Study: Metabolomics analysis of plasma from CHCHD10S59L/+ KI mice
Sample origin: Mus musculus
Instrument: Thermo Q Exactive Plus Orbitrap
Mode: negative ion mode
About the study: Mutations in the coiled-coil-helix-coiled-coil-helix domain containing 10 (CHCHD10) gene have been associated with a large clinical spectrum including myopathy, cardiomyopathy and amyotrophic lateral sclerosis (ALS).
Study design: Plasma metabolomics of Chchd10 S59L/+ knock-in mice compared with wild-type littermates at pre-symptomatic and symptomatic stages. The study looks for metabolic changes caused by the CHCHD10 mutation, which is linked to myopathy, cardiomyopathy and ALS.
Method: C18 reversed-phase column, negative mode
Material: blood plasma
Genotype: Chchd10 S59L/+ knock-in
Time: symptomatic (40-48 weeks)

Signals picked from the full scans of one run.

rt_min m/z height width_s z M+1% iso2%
8.16 212.002 3.0e7 9 1 9 -
8.21 216.124 1.3e6 5 - - -
8.28 293.118 3.0e6 3 1 11 4
8.37 363.120 1.6e6 3 1 18 2
8.40 129.055 1.3e6 6 1 6 -
8.45 818.855 3.1e6 3 2 89 -
8.49 221.947 2.0e6 149 - - -
8.52 192.066 3.3e6 4 1 10 -
8.52 208.061 3.3e6 4 1 12 -
8.54 99.925 1.1e6 42 - - -
8.54 172.097 3.5e6 4 1 9 -
8.57 174.955 5.5e6 141 - - -
8.63 377.136 3.3e6 3 1 21 -
8.63 231.077 2.9e6 3 1 13 -
8.63 125.096 1.0e7 3 - - -
8.63 142.123 1.5e6 4 - - -
8.63 286.039 1.9e7 3 1 11 2
8.63 373.235 9.7e6 3 1 22 4
8.63 222.090 4.1e6 3 1 11 33
8.63 244.072 2.7e6 5 1 12 35
8.63 463.205 2.7e6 4 1 25 -
8.63 208.095 2.6e6 5 1 11 -
8.63 187.110 2.5e6 4 - - -
8.63 130.943 2.4e6 18 - - -
8.63 457.188 2.0e6 3 1 27 -
8.63 456.158 1.6e6 3 1 28 -
8.63 134.894 1.3e6 3 - - -
8.64 186.113 8.8e8 4 1 10 -
8.64 254.101 3.5e7 5 1 10 1
8.64 395.217 1.5e7 3 1 20 3
8.64 204.066 2.8e6 6 - - -
8.64 316.072 1.8e6 5 - - -
8.64 305.013 1.2e6 3 1 19 40
8.67 377.042 1.1e6 5 - - -
8.67 331.036 1.1e6 6 1 10 -
8.67 322.089 2.3e6 6 1 14 -
8.68 224.056 3.0e6 4 1 12 -
8.69 214.108 2.4e6 7 1 11 -
8.70 144.045 6.6e6 3 - - -
8.71 601.198 4.2e6 4 2 60 -
8.72 235.926 2.1e6 60 - - -
8.74 234.135 2.4e6 4 1 11 -
8.74 99.925 1.4e6 65 - - -
8.74 230.140 1.3e6 3 1 12 -
8.75 144.923 1.3e6 13 1 2 -
8.75 207.931 1.2e6 42 - - -
8.75 113.925 1.1e6 64 - - -
8.75 216.124 2.4e6 5 1 12 -
8.75 248.151 1.5e6 5 - - -
8.76 221.947 2.3e6 60 1 4 -
8.78 145.050 1.2e6 59 - - -
8.79 426.191 1.2e6 3 1 18 -
8.81 245.013 8.5e6 5 1 10 4
8.81 164.035 2.5e6 4 1 9 -
8.81 247.119 1.7e6 4 1 11 -
8.82 129.055 5.3e6 7 1 7 -
8.82 245.093 1.9e6 3 1 13 -
8.84 226.108 4.2e6 4 1 11 -
8.84 206.082 1.6e6 3 1 12 -
8.89 196.067 1.4e6 6 1 8 -
8.90 111.080 3.7e6 5 1 8 -
8.90 369.154 1.4e6 4 1 16 3
8.90 173.081 1.0e8 5 1 9 1
8.90 195.063 1.6e7 6 - - -
8.90 359.125 4.4e6 3 1 20 3
8.90 263.052 2.4e6 6 1 10 -
8.91 257.035 1.4e6 6 - - -
8.92 242.140 1.5e6 3 1 12 -
8.98 258.135 2.2e6 6 1 13 -
9.00 226.108 1.4e6 5 1 13 -
9.01 157.086 2.8e6 6 - - -
9.04 210.113 2.7e6 4 1 12 -
9.08 190.050 1.4e6 3 1 11 -
9.08 174.055 1.6e6 3 1 11 -
9.09 129.055 3.9e6 6 1 6 -
9.10 171.066 2.5e6 4 1 9 -
9.19 204.066 1.3e6 4 1 12 -
9.35 238.072 1.2e6 3 1 16 -
9.36 241.108 5.1e6 4 1 14 1
9.36 417.120 1.6e6 4 1 21 -
9.37 214.145 1.1e6 4 1 11 -
9.37 240.124 3.8e6 3 1 15 -
9.38 144.923 1.3e6 46 - - -
9.39 217.108 1.8e6 5 1 11 -
9.43 189.113 2.7e6 3 1 10 -
9.45 200.129 1.3e7 3 1 10 -
9.45 268.117 1.4e6 3 1 12 -
9.46 254.140 1.8e6 3 1 17 -
9.46 210.150 1.2e6 3 1 13 -
9.50 137.023 3.9e6 6 1 8 -
9.50 261.135 2.6e6 4 1 15 2
9.55 238.072 1.8e6 3 1 12 -
9.56 385.235 4.9e6 3 1 20 3
9.56 189.113 2.4e6 4 1 9 -
9.57 243.124 1.9e6 5 - - -
9.58 151.039 4.4e6 6 1 9 -
9.59 230.997 6.5e7 6 1 9 4
9.59 298.985 1.3e6 5 1 10 5
9.59 242.944 1.2e6 44 1 6 5
9.68 371.219 2.4e6 4 1 22 -
9.69 231.124 1.9e6 4 - - -
9.69 441.149 1.6e6 4 1 20 -
9.69 413.149 1.5e6 3 1 17 -
9.69 224.129 1.7e7 4 1 12 1
9.70 187.097 2.9e8 4 1 10 1
9.70 397.185 7.4e6 3 1 22 4
9.70 419.167 4.7e6 3 1 20 4
9.70 435.131 1.1e6 3 1 30 -
9.70 160.040 1.1e6 4 - - -
9.70 209.079 4.1e7 5 1 9 1
9.70 125.096 9.9e6 4 1 9 -
9.70 277.067 4.4e6 6 1 12 -
9.70 271.050 2.6e6 5 1 14 -
9.77 89.023 2.6e6 106 - - -
9.78 68.994 3.5e6 1 - - -
9.78 99.925 1.2e6 6 - - -
9.78 145.086 2.1e6 9 1 10 -
9.80 153.018 5.8e6 12 - - -
9.81 171.102 1.3e7 4 1 10 1
9.81 239.090 1.4e6 4 1 13 -
9.82 383.219 2.5e6 3 1 22 -
9.82 212.129 1.5e6 3 1 13 -
9.85 243.124 4.1e6 4 1 14 -
9.86 268.156 2.4e6 3 1 17 -
9.86 341.209 3.5e6 3 1 17 2
9.87 359.126 2.6e6 3 1 20 3
9.89 185.027 1.9e6 6 1 9 -
9.91 387.251 1.3e6 3 1 21 4
9.91 134.060 1.2e6 3 1 8 -
9.91 240.124 7.9e6 5 1 14 1
9.94 228.160 2.2e6 3 1 13 -
9.96 212.129 1.9e6 3 1 13 -
9.96 185.081 1.8e6 3 1 10 -
9.96 255.114 1.3e6 3 1 17 -
9.98 272.151 1.7e6 8 1 15 -
10.06 214.145 2.6e7 3 1 12 -
10.06 282.133 2.9e6 3 1 12 2
10.07 178.050 1.2e6 3 - - -
10.07 134.060 1.1e6 3 1 9 -
10.07 193.035 1.9e6 4 1 7 2
10.09 159.102 1.7e6 4 1 10 -
10.12 355.225 1.4e6 3 1 18 -
10.18 360.240 1.1e6 4 1 20 -
10.19 241.108 1.2e6 4 1 14 -
10.22 269.140 3.1e6 4 1 17 2
10.23 171.102 1.3e6 3 1 14 -
10.28 273.135 1.2e6 4 1 17 -
10.28 355.224 2.8e7 3 1 20 2
10.28 345.196 2.8e6 3 1 22 33
10.28 309.219 1.6e6 3 1 19 -
10.29 201.113 4.3e7 3 1 10 1
10.29 226.145 3.7e7 3 1 13 1
10.29 182.155 1.2e7 3 1 10 -
10.29 223.095 8.1e6 4 1 11 -
10.29 294.133 5.2e6 3 1 14 2
10.29 291.083 1.5e6 4 1 16 -
10.29 441.171 1.7e6 8 1 29 6
10.33 231.124 1.4e6 7 1 12 -
10.34 173.118 1.7e6 3 1 9 -
10.34 269.140 3.0e6 4 1 15 2
10.34 333.008 1.2e6 6 - - -
10.40 428.112 3.3e6 3 1 19 29
10.44 414.097 2.4e6 4 1 19 30
10.46 187.134 3.2e6 3 1 10 -
10.48 399.251 1.1e6 4 1 21 -
10.50 339.229 5.2e6 3 1 21 2
10.55 296.148 1.1e6 3 1 16 -
10.55 228.160 9.7e6 3 1 12 1
10.59 369.240 2.5e8 3 1 21 3
10.59 323.235 1.1e7 3 1 18 2
10.60 359.211 1.6e7 3 1 19 31
10.60 130.943 1.4e7 6 1 1 3
10.60 455.186 5.8e6 4 1 26 6
10.60 116.920 3.9e6 84 - - -
10.60 99.925 3.0e6 31 - - -
10.60 386.230 2.0e6 4 1 18 -
10.60 283.156 1.9e6 4 1 14 -
10.60 437.227 1.7e6 3 1 22 -
10.60 113.925 1.7e6 46 - - -
10.60 131.943 1.5e6 6 - - -
10.60 256.156 1.3e6 47 - - -
10.63 339.229 1.7e6 3 1 21 -
10.68 287.151 2.8e6 4 1 15 -
10.71 169.086 8.4e6 3 1 10 -
10.71 125.096 1.9e6 3 1 8 -
10.71 237.075 1.9e6 3 1 11 -
10.71 374.255 3.1e6 7 1 21 3
10.71 143.070 2.0e6 9 1 9 -
10.71 157.086 1.4e6 3 1 12 -
10.71 372.240 1.4e6 4 1 20 -
10.73 173.118 1.3e6 3 1 12 -
10.73 168.989 9.0e6 7 1 4 -
10.73 212.979 4.0e6 7 1 5 -
10.75 283.156 1.3e6 4 1 16 -
10.76 237.111 1.0e7 3 1 12 1
10.76 305.099 2.4e6 3 1 12 -
10.76 215.129 5.3e7 3 1 11 1
10.77 310.203 1.3e6 4 1 19 -
10.84 321.044 7.4e6 9 1 16 -
10.86 199.134 1.8e6 4 - - -
